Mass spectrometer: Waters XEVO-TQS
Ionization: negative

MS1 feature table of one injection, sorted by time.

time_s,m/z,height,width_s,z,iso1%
510,794.453,1.1e7,33,-,-
510,226.862,1.0e7,45,-,-
510,695.092,9.3e6,24,-,-
510,249.402,9.1e6,39,-,-
512,694.580,1.3e7,31,-,-
514,458.653,1.4e7,12,-,-
514,694.772,1.3e7,29,-,-
514,794.581,1.2e7,22,-,-
514,794.325,1.2e7,27,-,-
514,695.220,9.8e6,18,-,-
516,694.708,1.3e7,37,-,-
516,794.389,1.3e7,31,-,-
516,794.517,1.2e7,39,-,-
516,666.027,1.1e7,27,-,-
520,667.819,1.3e7,20,-,-
520,694.900,1.0e7,24,-,-
522,181.267,1.4e7,10,-,-
522,694.516,1.4e7,39,-,-
522,136.696,1.4e7,33,-,-
522,833.953,1.4e7,53,-,-
522,834.337,1.4e7,31,-,-
522,694.132,1.4e7,27,-,-
522,224.684,1.3e7,90,-,-
522,849.702,1.3e7,51,-,-
522,667.883,1.3e7,18,-,-
522,834.465,1.3e7,12,-,-
522,694.004,1.2e7,24,-,-
522,850.150,1.2e7,29,-,-
522,834.401,1.2e7,20,-,-
522,850.022,1.2e7,22,-,-
522,834.657,1.1e7,14,-,-
522,849.894,1.1e7,12,-,-
522,137.144,1.1e7,14,-,-
522,834.529,1.0e7,31,-,-
522,848.998,1.0e7,8,-,-
522,845.221,1.0e7,33,-,-
522,794.837,9.7e6,10,-,-
522,224.108,9.7e6,14,-,-
522,212.838,9.5e6,16,-,-
524,667.499,1.4e7,31,-,-
524,313.435,1.4e7,10,-,-
524,667.627,1.4e7,24,-,-
524,340.777,1.3e7,33,-,-
524,159.686,1.3e7,33,-,-
524,849.126,1.3e7,35,-,-
524,850.214,1.2e7,35,-,-
524,159.814,1.2e7,31,-,-
524,158.341,1.1e7,10,-,-
524,849.062,1.1e7,45,-,-
524,693.940,1.1e7,22,-,-
524,257.919,1.0e7,18,-,-
526,831.136,1.4e7,55,-,-
526,850.342,1.3e7,29,-,-
526,327.266,1.3e7,27,-,-
526,340.905,1.2e7,29,-,-
526,136.632,1.2e7,55,-,-
526,159.942,1.1e7,45,-,-
526,845.541,1.1e7,27,-,-
526,845.285,1.1e7,18,-,-
528,157.317,1.4e7,61,-,-
528,691.955,1.3e7,39,-,-
528,849.830,1.2e7,49,-,-
528,845.157,1.2e7,18,-,-
528,212.902,1.2e7,39,-,-
528,845.413,1.2e7,27,-,-
528,850.086,1.2e7,31,-,-
528,159.750,1.2e7,35,-,-
528,253.500,1.1e7,29,-,-
528,159.558,1.1e7,14,-,-
528,846.309,1.0e7,12,-,-
528,845.669,9.6e6,33,-,-
528,212.966,9.5e6,33,-,-
530,691.891,1.2e7,31,-,-
530,253.821,1.2e7,29,-,-
530,253.692,1.1e7,33,-,-
530,249.786,9.9e6,16,-,-
532,828.575,8.6e6,8,-,-
534,664.746,1.4e7,14,-,-
534,664.234,1.3e7,14,-,-
534,845.477,1.1e7,27,-,-
534,664.874,1.0e7,12,-,-
534,664.106,9.2e6,8,-,-
534,846.437,8.4e6,10,-,-
536,664.362,1.4e7,14,-,-
536,664.298,1.3e7,16,-,-
536,664.810,1.2e7,12,-,-
536,253.885,1.0e7,29,-,-
536,665.130,9.7e6,16,-,-
536,665.514,8.9e6,8,-,-
538,691.699,1.4e7,20,-,-
538,664.554,1.4e7,18,-,-
538,224.428,8.5e6,31,-,-
540,296.595,1.2e7,22,-,-
540,226.990,9.4e6,22,-,-
542,691.571,1.4e7,24,-,-
542,297.812,1.4e7,29,-,-
542,691.763,1.3e7,33,-,-
542,690.931,1.2e7,10,-,-
542,297.940,1.2e7,22,-,-
542,159.494,1.1e7,29,-,-
